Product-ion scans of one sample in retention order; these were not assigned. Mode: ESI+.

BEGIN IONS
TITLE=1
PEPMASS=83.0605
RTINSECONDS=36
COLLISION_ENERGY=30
56.050 2
83.061 100
END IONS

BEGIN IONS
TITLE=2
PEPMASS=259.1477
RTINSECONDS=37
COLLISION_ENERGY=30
54.944 76
111.091 86
186.162 86
241.808 100
END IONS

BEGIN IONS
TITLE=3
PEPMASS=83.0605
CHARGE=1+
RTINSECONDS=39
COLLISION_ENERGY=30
56.050 2
83.060 100
END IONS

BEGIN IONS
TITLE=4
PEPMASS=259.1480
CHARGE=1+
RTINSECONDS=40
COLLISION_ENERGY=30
93.282 80
118.675 96
143.580 100
187.746 98
END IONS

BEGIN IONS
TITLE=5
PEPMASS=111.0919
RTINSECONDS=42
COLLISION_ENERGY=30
70.065 24
111.092 100
END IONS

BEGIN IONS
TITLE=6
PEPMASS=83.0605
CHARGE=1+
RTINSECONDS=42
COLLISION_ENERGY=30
56.050 2
83.060 100
END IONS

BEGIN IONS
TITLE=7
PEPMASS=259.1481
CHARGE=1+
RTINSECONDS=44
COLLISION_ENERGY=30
53.297 76
63.104 89
99.906 88
106.713 94
118.334 87
165.538 100
END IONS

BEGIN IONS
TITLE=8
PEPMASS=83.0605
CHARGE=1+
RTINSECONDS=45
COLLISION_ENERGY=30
56.050 2
83.060 100
END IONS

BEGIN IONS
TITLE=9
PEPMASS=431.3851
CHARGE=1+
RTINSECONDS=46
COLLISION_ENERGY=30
81.070 52
83.086 33
95.086 56
107.086 42
197.114 34
197.132 100
228.196 34
304.177 32
END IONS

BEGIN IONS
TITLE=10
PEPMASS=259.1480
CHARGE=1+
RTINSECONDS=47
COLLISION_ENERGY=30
118.971 100
128.877 99
145.037 82
220.808 87
END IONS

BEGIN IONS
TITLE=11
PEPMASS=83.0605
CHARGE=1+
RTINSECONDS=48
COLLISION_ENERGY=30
56.050 2
83.060 100
END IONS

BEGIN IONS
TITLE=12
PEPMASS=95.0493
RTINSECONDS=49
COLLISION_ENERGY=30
67.055 16
95.049 100
END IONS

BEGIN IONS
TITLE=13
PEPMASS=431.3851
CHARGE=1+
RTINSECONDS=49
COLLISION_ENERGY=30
66.057 28
81.070 70
89.085 34
93.070 30
95.086 100
97.863 33
107.086 33
228.196 46
END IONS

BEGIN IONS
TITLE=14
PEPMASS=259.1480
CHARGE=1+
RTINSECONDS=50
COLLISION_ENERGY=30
54.833 31
55.604 39
101.061 40
165.150 31
167.341 32
199.544 100
234.256 38
END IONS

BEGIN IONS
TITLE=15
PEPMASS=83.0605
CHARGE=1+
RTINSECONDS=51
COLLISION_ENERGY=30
56.050 2
83.060 100
END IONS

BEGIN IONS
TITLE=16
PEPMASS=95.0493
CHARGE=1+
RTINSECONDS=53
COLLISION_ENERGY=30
67.054 57
95.050 100
END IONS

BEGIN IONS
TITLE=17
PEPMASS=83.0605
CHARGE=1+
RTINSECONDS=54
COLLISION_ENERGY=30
56.050 2
83.060 100
END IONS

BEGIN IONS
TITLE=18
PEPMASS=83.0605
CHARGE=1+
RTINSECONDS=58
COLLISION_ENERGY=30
56.050 2
83.061 100
END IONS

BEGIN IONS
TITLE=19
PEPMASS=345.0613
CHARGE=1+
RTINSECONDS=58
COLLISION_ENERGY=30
330.038 41
345.061 100
END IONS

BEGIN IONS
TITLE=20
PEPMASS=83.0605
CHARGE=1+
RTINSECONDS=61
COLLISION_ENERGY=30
56.050 2
83.061 100
END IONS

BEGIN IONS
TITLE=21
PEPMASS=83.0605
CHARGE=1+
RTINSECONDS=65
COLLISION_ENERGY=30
56.050 2
83.060 100
END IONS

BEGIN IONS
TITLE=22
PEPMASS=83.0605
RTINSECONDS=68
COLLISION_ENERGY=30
56.050 2
83.060 100
END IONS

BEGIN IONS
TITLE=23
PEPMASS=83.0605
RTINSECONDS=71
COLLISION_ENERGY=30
56.050 2
83.061 100
END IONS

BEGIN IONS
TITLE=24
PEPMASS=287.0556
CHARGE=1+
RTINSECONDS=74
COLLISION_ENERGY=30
213.139 3
224.108 3
225.102 7
226.109 4
238.111 10
240.127 3
241.134 14
251.118 11
269.129 100
287.056 70
END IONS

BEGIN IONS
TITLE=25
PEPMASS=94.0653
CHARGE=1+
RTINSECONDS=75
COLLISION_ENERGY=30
67.054 1
94.065 100
END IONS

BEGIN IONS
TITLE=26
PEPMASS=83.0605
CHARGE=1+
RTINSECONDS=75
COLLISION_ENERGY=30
56.050 2
83.061 100
END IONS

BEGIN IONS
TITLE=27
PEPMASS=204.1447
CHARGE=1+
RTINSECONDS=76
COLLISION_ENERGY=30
51.034 1
51.037 1
144.104 12
204.145 100
END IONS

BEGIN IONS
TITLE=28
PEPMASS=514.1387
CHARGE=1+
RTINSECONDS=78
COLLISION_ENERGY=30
137.060 29
151.039 100
157.065 17
175.076 5
189.091 10
203.071 10
205.086 7
217.016 18
230.996 14
233.082 15
285.043 5
313.039 12
321.113 11
327.123 11
339.123 17
407.078 13
419.082 5
437.090 12
END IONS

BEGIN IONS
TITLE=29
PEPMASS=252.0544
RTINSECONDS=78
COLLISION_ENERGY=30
54.169 14
86.388 14
98.783 13
103.843 13
192.066 100
200.692 23
END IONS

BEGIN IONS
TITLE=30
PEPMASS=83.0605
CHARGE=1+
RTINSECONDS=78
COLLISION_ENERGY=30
56.050 2
83.061 100
END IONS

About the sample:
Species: Homo sapiens
Instrument: Thermo Q Exactive Plus Orbitrap
Material: jejunum lumen supernatant
Method: HILIC, positive mode
Time: time point 10
Sample: factor: Time point 10
Study: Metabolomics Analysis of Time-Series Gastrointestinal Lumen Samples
